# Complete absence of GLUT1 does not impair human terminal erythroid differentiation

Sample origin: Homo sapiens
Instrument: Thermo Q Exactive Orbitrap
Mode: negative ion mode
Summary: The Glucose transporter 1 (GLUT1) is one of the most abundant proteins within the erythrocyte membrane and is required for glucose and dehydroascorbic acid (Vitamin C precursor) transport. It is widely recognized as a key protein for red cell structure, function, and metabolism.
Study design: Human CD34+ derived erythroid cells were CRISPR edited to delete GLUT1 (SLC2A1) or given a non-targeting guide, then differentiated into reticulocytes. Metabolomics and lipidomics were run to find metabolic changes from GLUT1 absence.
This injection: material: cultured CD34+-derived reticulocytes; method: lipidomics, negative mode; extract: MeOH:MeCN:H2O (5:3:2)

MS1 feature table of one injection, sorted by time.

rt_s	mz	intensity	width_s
187	461.3638	1.6e5	3
187	869.5344	1.2e5	5
187	250.1447	1.2e5	4
187	537.4887	6.8e4	4
187	1020.7131	3.9e4	2
187	942.6047	2.9e4	3
187	679.6246	2.6e4	6
187	255.1349	2.4e4	6
188	985.6047	9.7e4	3
188	1125.6881	8.9e4	3
188	775.5614	7.8e4	4
188	432.3607	5.9e4	2
188	864.5783	4.0e4	6
188	216.1236	3.2e4	19
188	915.4773	3.1e4	4
188	912.4997	3.0e4	2
188	551.5052	2.9e4	3
189	758.5339	1.3e5	7
189	893.4918	1.2e5	4
189	925.4551	9.0e4	4
189	924.4538	7.3e4	4
189	910.6169	6.1e4	10
189	867.5954	6.0e4	7
189	908.4393	5.2e4	2
189	1027.1629	4.6e4	10
189	846.4715	4.0e4	2
189	450.2968	3.8e4	9
189	239.0955	3.3e4	18
189	521.4937	3.1e4	3
189	299.1500	2.8e4	4
189	259.1188	2.4e4	4
189	301.1446	2.4e4	3
189	127.0499	2.3e4	4
189	709.5059	1.7e5	3
189	815.5545	1.6e5	3
189	719.5345	1.1e5	4
189	806.5343	8.4e4	16
189	887.6800	5.2e4	4
189	753.5265	3.3e4	3
189	263.9498	2.8e4	4
